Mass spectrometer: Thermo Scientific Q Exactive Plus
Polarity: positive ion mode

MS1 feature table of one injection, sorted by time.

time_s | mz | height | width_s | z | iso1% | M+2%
851 | 443.2975 | 6.7e5 | 5 | - | - | -
851 | 667.4787 | 6.3e5 | 8 | 2 | 87 | -
851 | 864.6237 | 5.5e5 | 4 | - | - | -
852 | 438.3423 | 2.4e6 | 5 | 1 | 25 | -
852 | 686.5042 | 2.4e6 | 3 | 1 | 40 | -
852 | 340.2845 | 2.3e6 | 3 | 1 | 20 | -
852 | 482.3682 | 1.9e6 | 5 | 1 | 29 | -
852 | 427.3569 | 8.8e5 | 5 | - | - | -
852 | 344.3159 | 7.2e5 | 3 | - | - | -
852 | 165.0909 | 5.2e5 | 5 | - | - | -
852 | 462.3527 | 4.7e6 | 8 | 2 | 51 | -
852 | 820.5982 | 1.5e6 | 4 | 1 | 53 | -
852 | 584.4728 | 1.5e6 | 3 | - | - | -
852 | 419.3163 | 1.0e6 | 4 | - | - | -
852 | 577.3706 | 8.6e5 | 3 | - | - | -
852 | 445.3671 | 5.9e5 | 3 | - | - | -
852 | 410.8031 | 5.2e5 | 3 | - | - | -
853 | 111.0201 | 4.3e6 | 3 | - | - | -
853 | 510.3993 | 3.4e6 | 4 | 1 | 27 | -
853 | 570.4205 | 1.9e6 | 4 | 1 | 29 | -
853 | 453.8395 | 1.7e6 | 9 | 2 | 56 | -
853 | 455.3338 | 1.0e6 | 5 | 1 | 38 | -
853 | 470.3501 | 9.8e5 | 6 | 1 | 22 | -
853 | 816.5658 | 8.3e5 | 6 | 1 | 39 | -
853 | 136.0215 | 6.0e5 | 49 | - | - | -
853 | 122.0963 | 5.6e5 | 76 | - | - | -
854 | 540.4457 | 3.0e6 | 4 | 1 | 27 | -
854 | 776.5716 | 2.6e6 | 4 | 1 | 45 | -
854 | 906.6708 | 1.6e6 | 8 | 1 | 60 | 16
854 | 464.8304 | 1.2e6 | 8 | 2 | 53 | -
854 | 623.4524 | 1.0e6 | 8 | 2 | 56 | -
854 | 646.4148 | 8.8e5 | 5 | - | - | -
854 | 645.4658 | 8.3e5 | 7 | 2 | 73 | -
854 | 142.1590 | 8.2e5 | 70 | - | - | -
854 | 513.3674 | 7.2e5 | 4 | - | - | -
854 | 97.4240 | 5.6e5 | 13 | - | - | -
855 | 737.5009 | 7.0e5 | 4 | - | - | -
855 | 558.3995 | 5.3e5 | 5 | - | - | -
856 | 111.0201 | 3.7e6 | 6 | - | - | -
856 | 526.3943 | 2.2e6 | 3 | 1 | 29 | -
856 | 448.3372 | 1.9e6 | 5 | 2 | 33 | -
856 | 602.3883 | 1.0e6 | 4 | - | - | -
856 | 601.4393 | 9.7e5 | 7 | 2 | 82 | -
856 | 269.2473 | 8.4e5 | 2 | - | - | -
856 | 501.3543 | 6.5e5 | 3 | - | - | -
856 | 280.2633 | 4.2e6 | 3 | 1 | 19 | -
856 | 85.1002 | 1.3e6 | 8 | - | - | -
856 | 693.4751 | 1.0e6 | 3 | - | - | -
856 | 536.3889 | 9.0e5 | 3 | - | - | -
856 | 489.3176 | 7.6e5 | 3 | - | - | -
856 | 488.3108 | 7.2e5 | 5 | - | - | -
856 | 117.0955 | 6.1e5 | 3 | - | - | -
857 | 526.3133 | 2.9e6 | 5 | 1 | 26 | -
857 | 550.3860 | 1.5e6 | 6 | 1 | 30 | -
857 | 558.3630 | 9.7e5 | 3 | - | - | -
857 | 834.6132 | 9.0e5 | 5 | - | - | -
857 | 559.3822 | 8.0e5 | 3 | 1 | 49 | -
857 | 832.5975 | 7.3e5 | 7 | 1 | 48 | -
858 | 423.3620 | 3.7e6 | 4 | - | - | -
858 | 514.3761 | 1.8e6 | 4 | 2 | 57 | -
858 | 788.5352 | 1.5e6 | 5 | 1 | 44 | 11
858 | 658.4730 | 1.2e6 | 5 | - | - | -
858 | 649.4483 | 1.2e6 | 3 | - | - | -
858 | 128.1433 | 8.1e5 | 81 | - | - | -
858 | 85.1016 | 8.0e5 | 6 | - | - | -
858 | 459.3831 | 7.8e5 | 3 | 1 | 43 | -
858 | 438.3781 | 5.2e5 | 4 | - | - | -
859 | 482.3683 | 2.7e6 | 4 | 1 | 26 | -
859 | 461.3449 | 1.9e6 | 9 | 2 | 53 | -
859 | 579.4262 | 1.2e6 | 9 | 2 | 62 | -
859 | 355.2842 | 4.2e6 | 2 | 1 | 17 | -
859 | 614.4469 | 2.3e6 | 3 | - | - | -
859 | 337.2735 | 2.1e6 | 2 | - | - | -
859 | 790.5875 | 2.1e6 | 5 | 1 | 41 | -
859 | 605.4225 | 2.1e6 | 4 | 1 | 41 | -
859 | 408.3681 | 2.0e6 | 3 | 1 | 25 | -
859 | 515.3554 | 1.5e6 | 3 | - | - | -
859 | 263.2369 | 1.2e6 | 5 | - | - | -
859 | 514.3368 | 9.0e5 | 3 | - | - | -
859 | 205.1054 | 7.6e5 | 2 | - | - | -
859 | 225.6187 | 5.7e5 | 3 | - | - | -
859 | 452.8316 | 5.4e5 | 9 | 2 | 44 | -
859 | 586.4152 | 5.4e5 | 5 | 2 | 86 | -
860 | 561.3969 | 3.3e6 | 3 | 1 | 31 | -
860 | 492.3631 | 3.1e6 | 4 | 2 | 56 | -
860 | 560.5009 | 2.1e6 | 17 | 1 | 39 | 8
860 | 228.2323 | 1.8e6 | 3 | - | - | -
860 | 539.4150 | 9.2e5 | 3 | - | - | -
861 | 471.3289 | 3.4e6 | 4 | 1 | 28 | -
861 | 438.3424 | 2.2e6 | 3 | 1 | 22 | -
861 | 495.3888 | 1.6e6 | 4 | - | - | -
861 | 540.4460 | 6.7e5 | 4 | - | - | -
861 | 734.4678 | 5.8e5 | 3 | 1 | 44 | -
862 | 570.4209 | 3.7e6 | 3 | 1 | 30 | -
862 | 557.4134 | 1.1e6 | 9 | 2 | 62 | -
862 | 535.3997 | 1.1e6 | 9 | 2 | 83 | -
862 | 472.8282 | 5.5e5 | 3 | - | - | -
862 | 564.4030 | 5.1e5 | 6 | 2 | 89 | -
863 | 341.2662 | 3.2e6 | 4 | 1 | 19 | -
863 | 746.5617 | 3.0e6 | 6 | 1 | 45 | 12
